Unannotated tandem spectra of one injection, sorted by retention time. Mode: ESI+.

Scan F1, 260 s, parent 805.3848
strong (>30%): 263.1403
medium (5-30%): 129.1010 209.0942 217.1335 226.1544 240.1341 264.1449 326.1742 389.1914 392.1835

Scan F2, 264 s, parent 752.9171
strong (>30%): 263.1405 360.1931
medium (5-30%): 211.1450 264.1425 308.1963 361.1949
weak (<5%): 183.1498 195.1151 409.2457 638.3535

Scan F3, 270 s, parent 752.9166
strong (>30%): 263.1406 360.1934
medium (5-30%): 264.1438 361.1958
weak (<5%): 183.1487 195.1129 211.1455 308.1995 362.1982 638.3523

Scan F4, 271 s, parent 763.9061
strong (>30%): 263.1400 360.1923
medium (5-30%): 183.1499 211.1463 264.1424 308.1978 361.1952 382.1754 707.3950 707.9023

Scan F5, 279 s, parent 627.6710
strong (>30%): 136.0765 169.1330 181.0983 292.1321 421.1729
medium (5-30%): 197.1289 231.1718 258.1039 275.1036 293.1313

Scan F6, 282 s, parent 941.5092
strong (>30%): 136.0766 181.0960 292.1309 421.1718 441.3034
medium (5-30%): 183.1486 197.1277 211.1472 231.1722 293.1276

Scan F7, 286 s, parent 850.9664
strong (>30%): 169.1347 231.1721 338.1346 409.2089 437.2042
medium (5-30%): 183.1502 211.1453 438.2070 441.3063 550.2867

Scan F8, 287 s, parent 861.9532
strong (>30%): 169.1339 211.1451 231.1720 338.1338 409.2073 437.2028
medium (5-30%): 183.1491 324.2295 441.3072 649.8143

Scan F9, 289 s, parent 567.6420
strong (>30%): 169.1343 338.1367
medium (5-30%): 183.1488 197.1277 213.0894 231.1727 241.0832 393.2269 409.2089 437.2067

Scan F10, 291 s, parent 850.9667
strong (>30%): 169.1343 231.1718 338.1360 409.2090 437.2029 441.3049 550.2863
medium (5-30%): 183.1489 211.1453 438.2049

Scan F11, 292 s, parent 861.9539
strong (>30%): 169.1342 197.1271 211.1437 231.1730 338.1361 409.2090 437.2048 441.3042 550.2848
medium (5-30%): 183.1481

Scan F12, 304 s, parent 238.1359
strong (>30%): 178.1224
medium (5-30%): 121.0877 136.1132 148.0769 149.0829 179.1241
weak (<5%): 109.0671 137.1127

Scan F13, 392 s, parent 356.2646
strong (>30%): 142.0874 310.2766
medium (5-30%): 96.0796 124.0757 311.2784
weak (<5%): 98.0590 143.0904 170.0822 312.2818

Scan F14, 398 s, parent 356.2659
strong (>30%): 310.2746
medium (5-30%): 96.0805 142.0874 311.2775
weak (<5%): 98.0572 124.0734 188.0920

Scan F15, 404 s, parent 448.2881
strong (>30%): 234.1145 402.2994
medium (5-30%): 107.0484 135.0671 216.1039 235.1156 262.1093 403.3010 404.3058
weak (<5%): 280.1205

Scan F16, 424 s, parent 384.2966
strong (>30%): 338.3076
medium (5-30%): 124.1127 133.0659 152.1079 170.1186 198.1133 339.3105
weak (<5%): 98.0587 216.1243 223.0757

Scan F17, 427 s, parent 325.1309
strong (>30%): 167.0858 177.0710 178.0783 179.0854 195.0816 205.0685 223.0770 233.0641
medium (5-30%): 165.0699 194.0730

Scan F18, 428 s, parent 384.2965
strong (>30%): 338.3069
medium (5-30%): 124.1129 133.0664 152.1068 170.1183 171.1186 198.1147 216.1243 339.3103
weak (<5%): 153.1047

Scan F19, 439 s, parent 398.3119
strong (>30%): 184.1333 352.3209
medium (5-30%): 98.0580 138.1278 144.0656 212.1286 230.1391 353.3235
weak (<5%): 128.0716 166.1233

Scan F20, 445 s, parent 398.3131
strong (>30%): 352.3221
medium (5-30%): 138.1280 184.1340 353.3245
weak (<5%): 98.0586 128.0701 156.0655 166.1230 212.1282 230.1400

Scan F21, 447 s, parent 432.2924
strong (>30%): 218.1188 386.3057
medium (5-30%): 172.1125 200.1075 219.1212 246.1131 387.3077
weak (<5%): 91.0527 117.0709 388.3112

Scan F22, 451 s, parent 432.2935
strong (>30%): 218.1187 386.3064 387.3085
medium (5-30%): 172.1125 200.1069 219.1223 246.1141 264.1248
weak (<5%): 98.0573 388.3169

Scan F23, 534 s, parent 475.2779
strong (>30%): 251.0493 307.1099 363.1734
medium (5-30%): 252.0493 308.1154 364.1747
weak (<5%): 147.1155 365.1838

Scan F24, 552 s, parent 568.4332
strong (>30%): 311.2952 368.3533
medium (5-30%): 312.3000 369.3539
weak (<5%): 102.0908 394.3635

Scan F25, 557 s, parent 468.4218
strong (>30%): 311.2942 368.3538 369.3560
medium (5-30%): 312.3022 328.3206
weak (<5%): 370.3567

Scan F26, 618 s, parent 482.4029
strong (>30%): 184.1346 436.4134 437.4183
medium (5-30%): 128.0730 138.1279 166.1198 212.1313 230.1363

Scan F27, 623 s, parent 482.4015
strong (>30%): 436.4131 437.4142
medium (5-30%): 138.1276 156.0646 184.1352 212.1286 230.1394 438.4180

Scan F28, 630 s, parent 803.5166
strong (>30%): 413.2668
medium (5-30%): 301.1426 414.2681
weak (<5%): 415.2707

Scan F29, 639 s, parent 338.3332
strong (>30%): 100.0756 107.0848 109.1014 111.0853 114.0921 121.1008 135.1167 149.1305 296.3313 321.3180

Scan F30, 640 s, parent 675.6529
strong (>30%): 321.3161 338.3426
medium (5-30%): 268.2651 303.3057 304.3095 322.3191 339.3459
weak (<5%): 135.1184 149.1324 240.2325

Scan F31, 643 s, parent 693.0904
strong (>30%): 223.0660 225.0503 234.1510 299.0623 346.9736 400.9812 401.9851 402.9827 417.0370 420.9949

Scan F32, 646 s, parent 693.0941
strong (>30%): 234.1500
medium (5-30%): 120.0797 188.1440 235.1538
weak (<5%): 105.0696 189.1479

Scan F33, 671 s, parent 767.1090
strong (>30%): 223.0651 301.0593 355.0677 400.9865 401.9822 402.9817 418.9933 419.9966 420.9926 491.0496

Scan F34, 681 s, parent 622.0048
strong (>30%): 335.2173 393.9668 477.9863 537.3115 540.0067 558.0212

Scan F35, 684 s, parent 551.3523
strong (>30%): 313.1827
medium (5-30%): 263.1996 314.1842
weak (<5%): 312.1720

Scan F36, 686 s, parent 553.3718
strong (>30%): 313.1823
medium (5-30%): 263.1988 314.1840 315.1819
weak (<5%): 312.1727

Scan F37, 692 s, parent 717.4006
strong (>30%): 497.2784 498.2787
medium (5-30%): 441.2191 499.2831
weak (<5%): 151.1119 193.1573 442.2222

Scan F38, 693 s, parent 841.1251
strong (>30%): 223.0659 281.0501 299.0654 355.0732 356.0706 400.9858 401.9813 475.0044 475.9951 476.9958

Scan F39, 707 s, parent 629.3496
strong (>30%): 474.3151 530.3779
medium (5-30%): 306.1284 362.1917 418.2530 475.3155 531.3812 586.4407 587.4429
weak (<5%): 419.2547

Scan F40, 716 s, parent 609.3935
strong (>30%): 369.2027 441.2242
medium (5-30%): 370.2039

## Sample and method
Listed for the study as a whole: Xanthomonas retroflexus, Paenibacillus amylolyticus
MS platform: microTOF LC
Time: 24 h
Extract: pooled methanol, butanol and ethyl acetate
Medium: 50% tryptic soy agar
Project: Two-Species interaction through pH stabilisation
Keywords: Metabolomics, Bacteria
Repository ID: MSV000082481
